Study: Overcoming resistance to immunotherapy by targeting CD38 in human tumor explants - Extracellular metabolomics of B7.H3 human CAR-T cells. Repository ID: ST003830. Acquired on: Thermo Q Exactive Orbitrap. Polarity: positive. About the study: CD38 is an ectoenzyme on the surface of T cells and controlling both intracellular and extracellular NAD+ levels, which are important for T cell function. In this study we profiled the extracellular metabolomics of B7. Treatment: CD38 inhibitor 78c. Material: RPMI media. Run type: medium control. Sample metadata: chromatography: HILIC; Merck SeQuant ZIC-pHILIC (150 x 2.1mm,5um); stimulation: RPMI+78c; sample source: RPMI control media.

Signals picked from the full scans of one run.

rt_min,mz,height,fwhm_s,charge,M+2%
18.14,144.923,8.4e5,13,-,-
18.14,284.876,7.7e5,13,-,-
18.14,472.787,7.2e5,10,-,-
18.14,430.795,6.3e5,12,-,-
18.14,412.848,5.8e5,10,-,-
18.14,580.814,5.6e5,12,-,-
18.14,556.769,5.5e5,9,-,-
18.14,596.788,5.2e5,12,-,-
18.14,702.752,4.4e5,8,-,-
18.14,680.769,4.3e5,13,-,-
18.14,640.751,4.3e5,13,-,-
18.14,346.851,4.0e5,12,-,-
18.14,164.898,3.6e5,14,-,-
18.16,388.804,3.1e6,13,1,23
18.16,494.769,1.6e6,12,-,-
18.16,366.822,1.2e6,13,-,-
18.16,450.805,1.1e6,12,-,-
18.16,80.954,7.9e5,17,-,-
18.16,328.866,7.3e5,14,-,-
18.16,574.806,5.3e5,12,-,-
18.16,534.786,5.1e5,10,-,-
18.16,160.895,4.6e5,10,-,-
18.16,428.821,4.6e5,14,-,-
18.16,618.769,4.5e5,10,-,-
18.16,244.884,3.7e5,13,-,-
18.16,696.743,3.5e5,12,-,-
18.18,324.830,1.1e6,14,-,-
18.18,488.761,4.0e5,14,-,-
18.20,510.743,7.6e5,14,-,-
18.20,512.806,5.1e5,13,-,-
18.20,344.840,3.5e5,14,-,-
18.22,216.868,2.3e6,14,-,-
18.22,338.806,1.6e6,15,-,-
18.22,284.838,1.4e6,15,-,-
18.22,404.778,1.1e6,16,-,-
18.22,444.771,8.3e5,13,-,-
18.22,340.804,4.6e5,14,-,-
18.22,526.717,4.2e5,16,-,-
18.22,406.776,3.5e5,12,-,-
18.24,466.779,4.6e5,13,-,-
18.28,298.814,2.1e6,14,-,-
18.28,96.928,1.1e6,16,-,-
18.28,300.812,6.0e5,13,-,-
18.28,382.796,5.7e5,15,-,-
18.28,218.866,5.0e5,14,-,-
18.28,420.752,3.5e5,15,-,-
18.28,260.858,3.5e5,14,-,-
18.30,354.780,3.6e5,15,-,-
18.38,250.051,2.6e6,33,1,-
18.42,210.089,5.4e5,31,-,-
18.47,171.113,2.5e6,32,-,-
18.47,360.170,1.3e6,20,2,-
18.47,194.118,4.5e5,19,-,-
18.49,147.113,3.5e5,48,-,-
18.53,124.087,3.6e6,5,-,-
18.53,83.061,2.9e6,5,1,-
18.53,168.946,2.5e6,5,-,-
18.53,105.042,1.0e6,10,-,-
18.53,81.045,5.0e5,5,-,-
18.53,396.849,4.9e5,28,-,-
18.53,79.990,4.1e5,8,-,-
18.67,263.146,3.3e6,103,-,-
18.67,98.071,4.5e5,11,-,-
18.69,234.918,1.7e6,35,-,-
18.69,274.910,1.3e6,26,-,-
18.69,356.856,7.2e5,23,-,-
18.69,340.882,6.9e5,25,-,-
18.69,380.875,4.0e5,19,-,-
18.71,168.946,9.9e5,23,-,-
18.73,122.006,4.0e5,5,-,-
18.93,130.098,4.2e5,80,-,-
19.15,124.087,2.5e6,5,-,-
19.15,186.944,4.6e5,70,-,-
19.19,130.159,3.4e6,80,1,-
19.19,128.071,2.3e6,111,-,-
19.19,202.217,2.0e6,82,-,-
19.19,126.055,9.1e5,80,1,-
19.19,152.048,7.7e5,52,-,-
19.19,202.181,7.3e5,18,-,-
19.19,200.201,6.9e5,82,-,-
19.19,272.113,6.1e5,41,1,-
19.19,125.071,5.6e5,82,-,-
19.19,194.115,5.3e5,16,-,-
19.19,144.982,4.6e5,18,-,-
19.19,146.154,4.4e5,77,-,-
19.19,149.071,3.7e5,82,-,-
19.21,290.124,1.7e6,67,-,-
19.23,343.145,2.8e6,20,2,-
19.23,600.285,6.1e5,78,1,-
19.23,132.066,5.6e5,78,-,-
19.31,83.061,2.8e6,5,1,-
19.31,88.076,1.4e6,16,-,-
19.31,74.097,9.5e5,28,-,-
19.35,171.113,3.3e6,71,1,-
19.35,172.133,2.7e6,78,-,-
19.35,300.646,2.3e6,78,2,-
19.35,239.139,1.7e6,78,1,-
19.35,234.077,1.5e6,53,-,-
19.35,176.092,8.5e5,78,1,-
19.35,144.066,8.0e5,80,-,-
